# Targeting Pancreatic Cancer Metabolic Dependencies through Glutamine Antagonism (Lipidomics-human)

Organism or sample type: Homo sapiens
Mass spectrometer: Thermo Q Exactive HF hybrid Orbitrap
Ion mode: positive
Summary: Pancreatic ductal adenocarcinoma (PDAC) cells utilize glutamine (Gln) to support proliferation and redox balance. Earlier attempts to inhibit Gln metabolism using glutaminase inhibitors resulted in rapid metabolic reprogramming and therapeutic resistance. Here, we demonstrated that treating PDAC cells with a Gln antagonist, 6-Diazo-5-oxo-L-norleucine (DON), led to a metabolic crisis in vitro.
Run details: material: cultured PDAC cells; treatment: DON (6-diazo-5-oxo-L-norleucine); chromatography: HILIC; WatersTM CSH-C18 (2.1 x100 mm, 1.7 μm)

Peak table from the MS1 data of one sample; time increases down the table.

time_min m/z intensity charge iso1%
2.97 186.1853 5.2e4 - -
2.99 224.0200 1.6e5 - -
2.99 121.4664 1.5e5 - -
2.99 200.0855 1.4e5 - -
2.99 216.1959 1.3e5 - -
2.99 215.0963 1.2e5 - -
2.99 267.1810 1.1e5 - -
2.99 360.9774 9.1e4 - -
2.99 158.0748 8.6e4 - -
2.99 225.2587 8.3e4 - -
2.99 357.9559 7.9e4 - -
2.99 83.0860 7.6e4 - -
2.99 452.2764 7.6e4 - -
2.99 230.1751 6.4e4 - -
2.99 245.0956 5.9e4 - -
2.99 300.2553 5.6e4 - -
2.99 437.3479 5.4e4 - -
2.99 211.1332 5.4e4 - -
2.99 279.1591 5.1e4 - -
2.99 286.1437 4.4e4 - -
2.99 163.1330 3.8e4 - -
3.01 295.0568 1.3e5 - -
3.01 257.1066 1.1e5 - -
3.01 144.1021 8.5e4 - -
3.01 218.0813 7.9e4 - -
3.01 207.1242 5.7e4 - -
3.01 326.0788 5.0e4 - -
3.01 241.1910 4.7e4 - -
3.04 183.1018 1.4e5 - -
3.04 203.0850 8.7e4 - -
3.04 284.1966 5.9e4 - -
3.04 90.0556 4.6e4 - -
3.04 222.1486 3.4e4 - -
3.06 157.0974 1.6e5 - -
3.06 115.0869 1.5e5 - -
3.06 237.0152 1.5e5 - -
3.06 176.0708 1.1e5 - -
3.06 253.0463 1.0e5 - -
3.06 224.0919 9.8e4 - -
3.06 323.2064 8.4e4 - -
3.06 432.2797 7.3e4 - -
3.06 198.1854 6.6e4 - -
3.06 217.1183 5.3e4 - -
3.06 469.3117 5.3e4 - -
3.06 115.0545 5.1e4 - -
3.06 418.1635 5.0e4 - -
3.06 192.1022 4.9e4 - -
3.06 227.1391 4.8e4 - -
3.06 237.1235 4.8e4 - -
3.06 235.1068 4.5e4 - -
3.06 186.0914 2.9e4 - -
3.08 228.1054 1.5e5 - -
3.08 234.1142 1.5e5 - -
3.08 207.1131 1.1e5 - -
3.08 211.1233 1.0e5 - -
3.08 73.0656 9.4e4 - -
3.08 366.1875 8.0e4 - -
3.08 279.1703 5.6e4 - -
3.08 340.2330 4.6e4 - -
3.08 205.1225 4.2e4 - -
3.10 228.1167 6.4e4 - -
3.10 194.0968 5.2e4 - -
3.10 179.1180 4.5e4 - -
3.10 264.2069 2.8e4 - -
3.12 229.1185 1.0e5 - -
3.12 77.7304 4.2e4 - -
3.12 243.1705 3.6e4 - -
3.12 223.1550 3.0e4 - -
3.12 181.1226 2.9e4 - -
3.12 313.1756 2.7e4 - -
3.14 193.1438 1.9e5 - -
3.14 253.9794 1.6e5 - -
3.14 136.0871 1.6e5 - -
3.14 388.2535 1.5e5 - -
3.14 154.0977 9.7e4 - -
3.14 128.1072 9.0e4 - -
3.14 256.7065 8.1e4 - -
3.14 186.0950 7.6e4 - -
3.14 190.0898 6.4e4 - -
3.14 238.0356 5.7e4 - -
3.14 117.0914 5.5e4 - -
3.14 145.0432 4.9e4 - -
3.14 179.0640 4.1e4 - -
3.14 780.5506 2.4e4 - -
3.17 327.2010 1.9e5 - -
3.17 229.0862 1.8e5 - -
3.17 245.1861 1.4e5 - -
3.17 248.1281 1.3e5 - -
3.17 211.1446 1.1e5 - -
3.17 197.0034 1.1e5 - -
3.17 788.6138 8.0e4 - -
3.17 204.0869 8.0e4 - -
3.17 121.5121 7.5e4 - -
3.17 371.2546 7.2e4 - -
3.17 187.0540 7.2e4 - -
3.17 253.1647 5.8e4 - -
3.17 138.0551 3.9e4 - -
3.17 383.7335 3.6e4 - -
3.17 184.1336 3.4e4 - -
3.17 240.1593 2.9e4 - -
3.17 203.1394 2.7e4 - -
3.19 156.1386 1.8e5 - -
3.19 212.1647 9.2e4 - -
3.19 114.0553 7.2e4 - -
3.19 243.1452 6.7e4 - -
3.19 191.0850 3.7e4 - -
3.19 218.1389 2.9e4 - -
3.21 180.1021 1.2e5 - -
3.21 172.1334 1.1e5 - -
3.21 219.1130 1.1e5 - -
3.21 271.1767 7.0e4 - -
3.21 137.0811 6.9e4 - -
3.21 201.1348 5.9e4 - -
3.21 218.1025 5.0e4 - -
3.21 657.2344 2.5e4 - -
3.24 212.1395 1.8e5 - -
3.24 202.0865 1.2e5 - -
3.24 208.0972 1.1e5 - -
3.24 225.9993 8.9e4 - -
3.24 160.0395 8.8e4 - -
3.24 208.0761 8.4e4 - -
3.24 219.0765 7.6e4 - -
3.24 202.0501 7.4e4 - -
3.24 204.1022 5.8e4 - -
3.24 72.0452 5.7e4 - -
3.24 183.1131 5.1e4 - -
3.24 185.0924 4.8e4 - -
3.24 286.1755 4.7e4 - -
3.24 218.0960 4.5e4 - -
3.24 213.1236 4.3e4 - -
3.24 366.1389 4.1e4 - -
3.24 305.1568 4.1e4 - -
3.24 185.1176 4.1e4 - -
3.24 186.0763 4.0e4 - -
3.24 323.1702 3.7e4 - -
3.24 185.1289 3.0e4 - -
3.26 183.1019 2.0e5 - -
3.26 166.0865 1.8e5 - -
3.26 321.1112 1.5e5 - -
3.26 198.1491 1.4e5 - -
3.26 89.0604 1.2e5 - -
3.26 148.0607 1.2e5 - -
3.26 220.0970 1.2e5 - -
3.26 161.0746 1.2e5 - -
3.26 166.0977 1.1e5 - -
3.26 453.3430 1.0e5 - -
3.26 167.1069 1.0e5 - -
3.26 272.1602 9.3e4 - -
3.26 177.1124 9.3e4 - -
3.26 180.0812 9.2e4 - -
3.26 173.1287 8.0e4 - -
3.26 161.1287 7.1e4 - -
3.26 121.4676 6.6e4 - -
3.26 158.1178 6.3e4 - -
3.26 165.0913 6.2e4 - -
3.26 255.0256 6.1e4 - -
3.26 162.0916 5.9e4 - -
3.26 137.0599 5.8e4 - -
3.26 216.1595 5.7e4 - -
3.26 168.0657 5.3e4 - -
3.26 205.1702 5.1e4 - -
3.26 261.1310 5.1e4 - -
3.26 193.1338 5.1e4 - -
3.26 195.0880 4.9e4 - -
3.26 179.0705 4.5e4 - -
3.26 267.1589 4.4e4 - -
3.26 143.0817 4.4e4 - -
3.26 290.1602 4.3e4 - -
3.26 179.1069 4.1e4 - -
3.26 257.1492 4.1e4 - -
3.26 156.1022 4.1e4 - -
3.26 303.1460 4.0e4 - -
3.26 128.0709 3.9e4 - -
3.26 204.0693 3.7e4 - -
3.26 155.1069 3.6e4 - -
3.26 169.1338 3.5e4 - -
3.26 243.1339 3.4e4 - -
3.26 135.1171 3.1e4 - -
3.26 149.0963 3.1e4 - -
3.26 170.0814 3.0e4 - -
3.26 200.1284 2.8e4 - -
3.26 163.1232 2.8e4 - -
3.26 121.0287 2.8e4 - -
3.26 244.1546 2.8e4 - -
3.26 198.1128 2.7e4 - -
3.26 188.1395 2.5e4 - -
3.26 268.0571 2.5e4 - -
3.26 290.0088 2.3e4 - -
3.26 199.0969 2.3e4 - -
3.26 140.0707 2.2e4 - -
3.29 340.2593 1.8e5 1 16
3.29 244.1656 1.3e5 - -
3.29 174.1491 1.3e5 - -
3.29 133.0861 1.2e5 - -
3.29 402.2117 8.8e4 - -
3.29 136.0759 7.6e4 - -
3.29 342.2636 5.8e4 - -
3.29 238.1077 5.5e4 - -
3.29 201.1125 5.0e4 - -
3.29 204.1235 4.3e4 - -
